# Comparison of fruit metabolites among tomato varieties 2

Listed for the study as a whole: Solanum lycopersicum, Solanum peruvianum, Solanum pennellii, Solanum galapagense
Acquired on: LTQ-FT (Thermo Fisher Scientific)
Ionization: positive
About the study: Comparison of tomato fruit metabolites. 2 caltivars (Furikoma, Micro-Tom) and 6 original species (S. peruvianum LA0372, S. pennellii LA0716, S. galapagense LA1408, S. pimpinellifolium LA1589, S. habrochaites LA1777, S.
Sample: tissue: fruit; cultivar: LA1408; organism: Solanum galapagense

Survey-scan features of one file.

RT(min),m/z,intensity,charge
0.22,810.415,7.2e5,-
0.30,235.181,2.7e5,-
0.38,308.002,4.5e5,-
0.49,309.999,6.4e5,1
0.49,610.290,5.6e5,-
0.49,235.181,2.9e5,1
0.52,308.001,5.4e5,-
0.62,308.001,6.8e5,-
0.86,308.001,4.7e5,-
0.92,311.996,1.2e5,-
1.00,235.181,2.3e5,-
1.10,309.998,4.2e5,-
1.18,308.001,4.7e5,1
1.26,609.287,9.2e5,-
1.26,810.929,5.2e5,-
1.26,308.003,3.9e5,-
1.26,311.997,1.2e5,-
1.29,235.181,2.8e5,-
1.45,311.997,1.2e5,1
1.53,309.998,4.4e5,1
1.53,610.287,3.4e5,-
1.56,308.001,5.2e5,-
1.64,609.287,8.5e5,-
1.66,308.002,3.8e5,-
1.66,310.000,3.6e5,-
1.83,235.181,2.1e5,-
1.96,235.181,2.6e5,-
2.12,308.001,4.5e5,-
2.12,309.998,4.3e5,-
2.12,235.181,2.6e5,-
2.15,311.996,1.4e5,1
2.20,235.181,2.7e5,1
2.25,308.001,4.3e5,1
2.49,235.181,2.1e5,-
2.63,235.181,2.6e5,1
2.76,235.181,2.7e5,-
2.79,308.001,5.1e5,1
2.79,311.996,1.4e5,1
2.84,311.997,1.2e5,1
2.97,235.181,2.5e5,-
3.03,309.999,3.4e5,-
3.03,311.997,1.2e5,-
3.21,235.181,2.6e5,1
3.27,235.181,2.5e5,-
3.48,308.001,4.5e5,1
3.48,311.996,1.3e5,-
3.51,610.289,3.4e5,-
3.90,235.181,2.8e5,-
3.96,235.181,2.4e5,1
4.14,308.003,3.4e5,-
4.20,235.181,2.6e5,-
4.25,308.001,5.3e5,1
4.33,235.181,2.7e5,1
4.38,309.998,4.5e5,-
4.41,235.181,2.5e5,1
4.44,810.429,6.2e5,1
4.44,310.000,3.8e5,-
4.44,311.997,1.2e5,-
4.52,810.931,5.2e5,-
4.52,308.002,5.0e5,-
4.57,235.181,2.5e5,-
4.63,308.001,4.1e5,-
4.71,609.287,8.0e5,1
4.71,810.928,4.7e5,-
4.71,310.000,3.2e5,-
4.71,311.997,1.1e5,-
4.84,308.001,4.7e5,-
4.95,810.417,9.7e5,2
4.95,308.001,6.3e5,1
4.95,610.286,4.6e5,1
4.95,235.181,3.3e5,1
4.95,311.995,1.8e5,-
5.03,308.001,4.3e5,-
5.14,609.287,8.4e5,1
5.14,810.426,5.6e5,2
5.14,310.000,3.5e5,-
5.14,311.997,1.1e5,1
5.25,235.181,2.7e5,-
5.39,235.181,2.6e5,-
5.58,308.001,5.6e5,1
5.58,235.181,2.8e5,-
5.58,609.270,2.2e5,-
5.58,811.923,1.5e5,-
5.63,609.287,9.6e5,1
5.63,810.429,5.7e5,2
5.63,308.003,3.8e5,1
5.63,311.998,1.1e5,-
5.71,810.418,6.8e5,1
5.71,308.001,4.5e5,-
5.71,309.998,3.9e5,-
5.71,311.996,1.3e5,-
5.74,235.181,2.7e5,1
5.90,308.001,4.2e5,-
5.98,810.920,6.1e5,-
5.98,235.181,2.3e5,1
6.09,308.001,4.3e5,1
6.12,235.181,2.6e5,-
6.24,325.112,1.0e7,1
6.27,649.219,8.0e5,1
6.27,325.108,5.6e5,-
6.27,487.166,4.7e5,1
6.27,505.177,2.2e5,1
6.27,376.038,1.2e5,-
6.30,325.113,9.5e6,1
6.33,204.087,2.0e5,-
6.33,667.231,1.3e5,1
6.46,376.038,2.0e5,-
6.46,381.079,2.0e5,-
6.46,723.194,1.3e5,-
6.49,157.097,1.2e5,-
6.51,458.186,5.8e5,1
6.51,343.123,1.5e5,-
6.54,325.112,8.0e5,-
6.54,286.092,3.2e5,-
6.54,685.238,2.5e5,1
6.54,235.180,1.5e5,1
6.54,1027.352,1.4e5,1
6.54,800.301,1.1e5,-
6.60,504.191,1.3e5,-
6.62,522.148,1.4e5,-
6.68,138.055,2.5e5,-
6.68,275.102,1.4e5,-
6.70,593.191,5.1e5,1
6.70,335.063,2.1e5,-
6.70,677.178,1.2e5,-
6.76,295.102,1.8e5,-
6.79,685.239,2.3e5,-
6.79,543.132,2.0e5,1
6.79,235.180,1.9e5,1
6.79,343.124,1.5e5,-
6.79,522.203,1.4e5,1
6.79,667.230,1.2e5,-
6.88,235.180,1.9e5,1
6.88,571.234,1.5e5,-
6.91,378.035,2.4e5,-
6.91,295.102,1.7e5,1
6.91,810.414,1.5e5,2
6.94,255.098,1.6e5,-
6.99,244.093,9.9e5,-
6.99,256.082,5.2e5,-
6.99,566.183,2.5e5,-
6.99,348.071,2.3e5,-
6.99,645.187,2.2e5,-
6.99,332.134,2.1e5,-
6.99,664.116,1.6e5,-
6.99,323.097,1.3e5,-
6.99,218.066,1.3e5,-
6.99,344.134,1.2e5,-
6.99,339.092,1.1e5,-
7.02,630.181,4.3e5,1
7.02,307.083,3.3e5,-
7.02,440.176,1.8e5,-
7.02,613.160,1.8e5,-
7.02,468.129,1.5e5,-
7.04,308.091,2.0e6,1
7.13,308.091,4.9e5,-
7.49,235.180,1.9e5,1
7.63,810.412,1.8e5,2
7.68,235.181,1.9e5,-
7.68,610.283,1.4e5,-
7.94,235.180,1.9e5,1
8.05,235.181,1.7e5,-
8.33,234.061,1.1e5,-
8.51,234.061,1.4e5,1
8.62,234.061,1.2e5,-
8.74,235.181,1.5e5,-
8.89,234.061,1.1e5,-
9.37,235.180,1.9e5,-
9.72,235.180,1.8e5,-
9.96,308.091,2.7e6,1
9.96,500.118,2.4e5,-
10.02,308.092,2.0e5,-
10.08,235.181,1.2e5,-
10.12,234.061,3.4e5,1
10.12,234.061,3.3e5,1
10.12,193.034,1.5e5,1
10.12,385.061,1.3e5,1
10.15,193.034,1.4e5,1
10.29,235.180,1.7e5,1
10.39,235.180,1.8e5,-
10.69,235.180,1.8e5,-
10.97,235.181,1.9e5,-
11.03,235.180,2.0e5,-
11.11,307.083,8.1e5,2
11.11,613.159,1.5e5,1
11.35,235.180,1.8e5,-
11.72,286.103,3.4e5,1
11.72,245.077,2.8e5,1
11.96,235.180,1.9e5,1
12.04,369.129,1.1e5,-
12.07,188.055,1.4e5,-
12.15,268.104,1.7e6,1
12.15,284.099,2.1e5,-
12.20,268.104,8.0e5,1
12.26,173.128,2.9e5,-
12.40,235.180,1.8e5,-
12.40,439.144,1.1e5,-
12.46,284.098,3.5e6,1
12.46,567.190,4.8e5,-
12.46,285.102,3.3e5,-
12.48,185.165,1.8e5,-
12.59,464.158,1.1e5,-
12.88,277.092,2.7e5,1
12.94,277.092,6.7e5,1
12.94,235.180,2.1e5,-
13.04,235.181,2.0e5,-
13.10,285.083,2.3e5,1
13.16,235.180,2.3e5,-
13.23,666.217,1.0e5,1
13.26,810.413,2.2e5,-
13.35,376.039,2.9e5,-
13.37,370.153,2.6e5,-
13.37,235.180,2.2e5,-
13.37,417.142,1.6e5,-
13.47,177.102,1.5e5,1
13.56,177.102,2.8e5,-
13.56,218.129,2.3e5,1
13.74,235.180,2.4e5,-
13.92,286.074,1.3e5,1
13.97,427.207,5.5e5,1
13.97,235.180,2.6e5,1
14.09,235.180,2.4e5,-
14.15,382.170,3.0e5,1
14.15,166.086,2.0e5,-
14.18,235.180,2.3e5,-
14.21,166.086,7.2e5,1
14.21,547.248,3.6e5,1
14.21,208.116,1.7e5,-
14.23,207.112,1.5e6,1
14.23,166.086,8.6e5,1
14.26,166.087,1.0e5,-
14.29,207.113,7.7e5,1
14.41,302.105,1.0e5,-
14.46,266.162,2.1e6,2
14.46,531.317,6.6e5,1
14.46,235.180,2.4e5,-
14.51,810.915,1.9e5,-
14.53,235.180,2.7e5,1
14.58,309.144,2.7e5,1
14.70,235.181,2.6e5,-
14.76,302.105,1.1e5,-
14.78,329.327,1.8e5,-
14.78,251.139,1.2e5,-
14.81,165.167,1.9e5,2
14.81,984.352,1.4e5,1
14.81,469.217,1.3e5,-
14.92,609.280,4.1e5,-
14.96,235.181,2.5e5,1
15.02,517.155,2.4e5,1
15.05,309.191,1.5e5,-
15.19,235.180,2.6e5,-
15.28,458.159,3.1e5,1
15.30,394.164,4.5e5,1
15.42,394.165,1.0e5,-
15.44,456.153,1.1e5,-
15.47,488.169,3.1e5,1
15.47,309.191,1.3e5,-
15.47,314.280,1.1e5,-
15.53,513.207,1.4e5,-
15.56,176.160,1.3e5,-
15.59,595.223,1.3e5,1
15.68,235.180,2.8e5,-
15.77,235.180,2.9e5,-
15.77,660.170,1.6e5,1
15.80,265.155,1.2e5,-
15.86,905.254,3.0e5,1
15.86,235.181,2.8e5,-
15.89,293.149,6.7e5,1
15.94,193.134,1.9e5,-
16.03,376.038,3.5e5,1
16.06,575.254,1.6e5,1
16.06,235.144,1.1e5,-
16.13,378.035,3.4e5,1
16.13,235.180,3.0e5,1
16.17,517.155,1.7e5,1
16.40,205.097,8.9e5,1
16.40,246.123,4.4e5,1
16.40,547.192,1.1e5,-
16.43,246.124,3.6e5,1
16.43,977.305,2.3e5,-
16.43,323.160,2.1e5,-
16.43,649.298,1.4e5,-
16.43,205.096,1.0e5,1
16.46,773.213,2.3e6,1
16.49,445.207,2.4e5,1
16.49,205.098,1.4e5,-
16.52,376.038,3.7e5,1
16.52,235.181,3.4e5,-
16.52,264.147,2.6e5,-
16.58,407.159,2.5e5,-
16.58,235.181,2.3e5,-
16.63,265.154,2.1e6,1
16.63,376.039,3.0e5,-
16.66,293.149,3.1e5,1
16.66,433.170,2.2e5,1
16.66,450.197,1.2e5,-
16.69,265.156,3.9e5,-
16.83,348.232,3.7e5,-
16.85,177.167,1.5e6,2
16.85,353.327,9.7e5,1
16.91,178.175,3.6e5,2
16.91,355.342,2.1e5,-
16.94,307.165,1.2e5,-
16.94,411.112,1.2e5,-
16.96,411.113,1.2e5,-
17.08,597.181,7.0e5,1
17.08,235.180,3.0e5,-
17.08,307.165,1.1e5,1
17.14,556.149,2.2e5,1
17.21,757.220,3.7e5,1
17.21,376.038,3.2e5,-
17.21,235.181,3.0e5,1
17.21,457.229,2.3e5,-
17.24,413.202,8.0e5,1
17.24,825.399,7.1e5,-
17.24,378.035,3.3e5,1
17.24,430.229,2.7e5,1
17.24,413.197,1.1e5,-
17.30,661.257,2.9e5,1
17.30,411.114,1.4e5,-
17.34,343.103,2.7e5,-
17.37,161.107,2.3e5,-
17.40,235.181,2.2e5,-
17.43,202.134,8.4e5,1
17.43,161.107,6.3e5,-
17.45,487.207,6.8e5,1
17.45,327.107,1.5e5,-
17.45,761.248,1.3e5,-
17.48,202.134,7.7e5,1
17.48,344.134,1.3e5,-
17.48,487.201,1.2e5,-
17.51,732.264,1.1e5,1
17.54,406.164,3.2e5,1
17.54,202.134,1.3e5,-
17.59,651.214,1.3e5,-
17.68,614.803,7.6e5,2
17.68,772.451,7.5e5,1
17.68,1228.606,5.1e5,1
17.68,406.165,4.7e5,1
17.68,857.421,1.2e5,1
17.71,307.166,3.4e5,1
17.77,457.229,3.3e5,-
17.84,355.102,1.0e7,1
17.84,709.200,1.6e5,1
17.84,372.130,1.1e5,1
17.87,356.103,2.9e5,1
17.87,726.226,1.3e5,1
17.93,378.035,3.4e5,1
17.93,470.203,1.1e5,-
17.95,579.156,1.5e5,-
17.95,353.144,1.2e5,1
17.97,307.177,3.5e5,-
18.00,335.134,3.4e5,-
18.00,353.144,3.4e5,1
18.03,355.103,5.8e5,-
18.11,653.208,3.3e5,-
18.15,235.181,3.2e5,-
18.15,810.417,1.7e5,2
18.15,631.246,1.1e5,-
18.18,716.835,1.7e5,2
18.18,976.514,1.5e5,1
18.25,383.192,3.4e5,-
18.25,235.181,3.2e5,-
18.25,609.282,2.9e5,1
18.25,812.446,1.8e5,-
18.25,634.801,1.4e5,-
18.39,652.410,1.5e5,-
18.42,814.467,2.0e6,1
18.42,1270.629,1.7e6,1
18.42,635.812,1.4e6,2
18.42,1271.134,9.9e5,2
18.42,847.419,8.7e5,-
18.42,767.878,7.5e5,2
18.42,529.253,7.1e5,-
18.42,457.159,2.7e5,1
18.42,554.785,1.3e5,-
18.45,609.288,2.8e5,1
18.52,623.811,1.6e6,2
18.52,790.464,1.4e6,1
18.52,542.784,1.7e5,-
18.55,800.862,1.6e5,1
18.59,355.103,4.4e5,-
18.65,713.230,4.1e5,1
18.65,387.202,1.8e5,-
18.69,376.039,3.7e5,1
18.69,380.033,1.0e5,1
18.76,716.834,1.9e5,2
18.76,976.513,1.5e5,1
18.79,235.181,3.3e5,1
18.86,810.417,1.9e5,2
18.89,609.282,3.4e5,1
18.96,295.176,1.2e5,-
18.98,695.381,3.3e5,-
19.01,695.367,7.9e6,1
19.01,695.352,1.1e6,1
19.01,348.689,2.4e5,-
19.04,743.208,3.1e6,1
19.06,1270.629,4.3e5,1
19.06,376.041,2.5e5,-
19.09,635.812,6.9e5,2
